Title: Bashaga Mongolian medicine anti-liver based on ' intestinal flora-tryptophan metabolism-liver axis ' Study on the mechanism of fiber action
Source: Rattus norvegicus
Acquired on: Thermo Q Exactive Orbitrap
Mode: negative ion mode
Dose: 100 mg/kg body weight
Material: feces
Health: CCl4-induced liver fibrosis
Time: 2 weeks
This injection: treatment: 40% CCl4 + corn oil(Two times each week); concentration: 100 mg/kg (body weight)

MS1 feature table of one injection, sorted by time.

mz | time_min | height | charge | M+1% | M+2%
452.8959 | 11.98 | 9.6e4 | - | - | -
184.9139 | 11.98 | 8.7e4 | - | - | -
439.3788 | 11.98 | 8.6e4 | - | - | -
159.8857 | 11.98 | 8.4e4 | - | - | -
228.9039 | 11.98 | 7.7e4 | - | - | -
128.9272 | 11.98 | 7.2e4 | - | - | -
134.9205 | 11.98 | 5.8e4 | - | - | -
118.9237 | 11.98 | 4.3e4 | - | - | -
525.3254 | 12.02 | 3.0e5 | 1 | 35 | -
457.3683 | 12.02 | 1.1e5 | - | - | -
764.9003 | 12.02 | 6.9e4 | - | - | -
223.8717 | 12.02 | 6.1e4 | - | - | -
523.3091 | 12.09 | 1.0e5 | - | - | -
653.5097 | 12.09 | 7.6e4 | - | - | -
186.9104 | 12.09 | 7.3e4 | - | - | -
374.2004 | 12.09 | 5.1e4 | - | - | -
224.8028 | 12.09 | 4.6e4 | - | - | -
716.5059 | 12.09 | 4.4e4 | - | - | -
232.8249 | 12.09 | 3.8e4 | - | - | -
475.3424 | 12.12 | 1.2e5 | - | - | -
593.4784 | 12.12 | 1.2e5 | 1 | 38 | -
517.0566 | 12.12 | 8.8e4 | - | - | -
762.5353 | 12.12 | 8.7e4 | - | - | -
592.4657 | 12.12 | 7.0e4 | - | - | -
515.0592 | 12.12 | 5.8e4 | - | - | -
115.9534 | 12.12 | 5.2e4 | - | - | -
218.9004 | 12.12 | 3.2e4 | - | - | -
369.1733 | 12.16 | 1.6e5 | - | - | -
745.5451 | 12.16 | 4.6e4 | - | - | -
309.1739 | 12.19 | 2.3e5 | 1 | 15 | -
557.3146 | 12.19 | 5.4e4 | - | - | -
766.2400 | 12.19 | 3.8e4 | - | - | -
226.8296 | 12.23 | 3.3e5 | - | - | -
407.1892 | 12.23 | 2.3e5 | - | - | -
596.2868 | 12.23 | 1.6e5 | 1 | 33 | -
360.7141 | 12.23 | 6.0e4 | - | - | -
681.2639 | 12.23 | 5.7e4 | - | - | -
541.3196 | 12.23 | 4.2e4 | - | - | -
394.1512 | 12.23 | 3.5e4 | - | - | -
495.4414 | 12.23 | 3.4e4 | - | - | -
141.9225 | 12.27 | 3.9e5 | - | - | -
519.2410 | 12.27 | 6.1e4 | - | - | -
106.0397 | 12.27 | 5.6e4 | - | - | -
763.5382 | 12.27 | 4.9e4 | - | - | -
158.0347 | 12.27 | 3.5e4 | - | - | -
904.8538 | 12.30 | 9.9e4 | - | - | -
906.8505 | 12.30 | 9.1e4 | 1 | 17 | 101
902.8557 | 12.30 | 5.3e4 | - | - | -
425.3633 | 12.34 | 1.5e5 | 1 | 35 | -
497.2576 | 12.34 | 1.3e5 | 1 | 41 | -
383.1895 | 12.34 | 1.2e5 | - | - | -
614.9520 | 12.34 | 8.7e4 | - | - | -
451.3787 | 12.37 | 1.7e5 | 1 | 30 | -
303.8834 | 12.37 | 4.1e4 | - | - | -
748.5185 | 12.37 | 3.3e4 | - | - | -
245.8894 | 12.41 | 9.2e4 | - | - | -
600.5198 | 12.41 | 8.8e4 | 1 | 55 | -
169.9985 | 12.41 | 4.1e4 | - | - | -
828.7894 | 12.41 | 3.2e4 | - | - | -
617.5102 | 12.45 | 3.4e5 | 1 | 39 | 12
341.2695 | 12.45 | 1.7e5 | - | - | -
521.2571 | 12.45 | 1.0e5 | 1 | 41 | -
507.4413 | 12.45 | 5.3e4 | - | - | -
892.8524 | 12.45 | 3.6e4 | - | - | -
224.8028 | 12.48 | 4.4e4 | - | - | -
513.8755 | 12.48 | 4.0e4 | - | - | -
163.9072 | 12.48 | 3.9e4 | - | - | -
173.0207 | 12.48 | 3.8e4 | - | - | -
144.9634 | 12.48 | 3.2e4 | - | - | -
532.9250 | 12.52 | 4.8e5 | 1 | 11 | 31
366.9396 | 12.52 | 2.8e5 | - | - | -
558.9242 | 12.52 | 1.6e5 | - | - | -
368.9368 | 12.52 | 9.7e4 | - | - | -
200.9538 | 12.52 | 6.4e4 | - | - | -
514.9341 | 12.52 | 3.6e4 | - | - | -
186.0300 | 12.52 | 3.5e4 | - | - | -
657.8284 | 12.52 | 3.2e4 | - | - | -
121.9982 | 12.55 | 1.4e5 | - | - | -
211.0254 | 12.55 | 5.8e4 | - | - | -
560.9208 | 12.55 | 4.8e4 | - | - | -
172.0142 | 12.55 | 4.3e4 | - | - | -
362.7140 | 12.55 | 3.8e4 | - | - | -
393.2314 | 12.55 | 3.2e4 | - | - | -
169.0145 | 12.59 | 4.0e5 | - | - | -
220.9479 | 12.59 | 3.4e5 | - | - | -
475.8809 | 12.59 | 1.0e5 | - | - | -
192.9337 | 12.59 | 8.3e4 | - | - | -
645.8356 | 12.59 | 7.8e4 | - | - | -
718.4998 | 12.59 | 7.0e4 | - | - | -
197.0096 | 12.59 | 7.0e4 | - | - | -
249.9195 | 12.59 | 6.3e4 | - | - | -
356.9562 | 12.59 | 5.4e4 | - | - | -
305.9261 | 12.59 | 5.4e4 | - | - | -
360.7143 | 12.59 | 4.6e4 | - | - | -
236.9789 | 12.59 | 4.6e4 | - | - | -
197.0289 | 12.59 | 3.1e4 | - | - | -
505.2628 | 12.63 | 1.4e5 | - | - | -
203.0203 | 12.63 | 1.0e5 | - | - | -
150.9904 | 12.63 | 8.9e4 | - | - | -
109.0029 | 12.63 | 6.1e4 | - | - | -
147.0188 | 12.63 | 5.0e4 | - | - | -
610.3020 | 12.63 | 4.7e4 | - | - | -
148.0141 | 12.63 | 4.4e4 | - | - | -
133.9984 | 12.63 | 4.3e4 | - | - | -
266.0430 | 12.63 | 4.3e4 | - | - | -
158.0348 | 12.63 | 3.8e4 | - | - | -
395.1888 | 12.66 | 2.9e5 | 1 | 19 | -
525.3250 | 12.66 | 2.1e5 | 1 | 38 | -
218.9054 | 12.66 | 1.7e5 | - | - | -
397.1682 | 12.66 | 1.3e5 | - | - | -
107.9548 | 12.66 | 1.1e5 | - | - | -
187.0252 | 12.66 | 1.1e5 | - | - | -
479.1539 | 12.66 | 1.0e5 | - | - | -
228.9039 | 12.66 | 9.8e4 | - | - | -
146.0348 | 12.66 | 9.5e4 | - | - | -
382.2208 | 12.66 | 9.5e4 | - | - | -
107.0236 | 12.66 | 8.8e4 | - | - | -
109.9982 | 12.66 | 7.1e4 | - | - | -
136.9691 | 12.66 | 5.1e4 | - | - | -
207.9139 | 12.66 | 4.2e4 | - | - | -
149.9869 | 12.66 | 3.9e4 | - | - | -
116.9212 | 12.66 | 3.3e4 | - | - | -
184.9138 | 12.70 | 8.4e4 | - | - | -
118.9255 | 12.70 | 8.3e4 | - | - | -
211.8819 | 12.70 | 6.1e4 | - | - | -
390.9035 | 12.73 | 1.0e5 | - | - | -
188.9030 | 12.73 | 9.5e4 | - | - | -
175.0251 | 12.73 | 7.2e4 | - | - | -
402.8952 | 12.73 | 6.1e4 | - | - | -
764.3280 | 12.73 | 6.1e4 | - | - | -
149.9854 | 12.73 | 6.0e4 | - | - | -
705.8111 | 12.73 | 5.1e4 | - | - | -
353.2000 | 12.77 | 1.2e5 | - | - | -
118.0032 | 12.77 | 9.2e4 | - | - | -
517.2259 | 12.77 | 7.3e4 | - | - | -
894.7715 | 12.77 | 6.4e4 | - | - | -
240.9016 | 12.77 | 6.2e4 | - | - | -
979.7499 | 12.77 | 4.8e4 | - | - | -
244.9850 | 12.77 | 4.8e4 | - | - | -
243.9943 | 12.77 | 4.5e4 | - | - | -
182.9183 | 12.80 | 2.5e5 | - | - | -
226.9086 | 12.80 | 2.3e5 | - | - | -
580.9882 | 12.80 | 1.6e5 | - | - | -
142.9227 | 12.80 | 1.1e5 | - | - | -
573.8575 | 12.80 | 8.3e4 | - | - | -
346.9303 | 12.80 | 6.6e4 | - | - | -
204.9312 | 12.80 | 6.1e4 | - | - | -
512.2768 | 12.80 | 6.1e4 | - | - | -
165.9155 | 12.80 | 5.5e4 | - | - | -
152.9203 | 12.80 | 4.4e4 | - | - | -
580.9691 | 12.91 | 1.5e5 | - | - | -
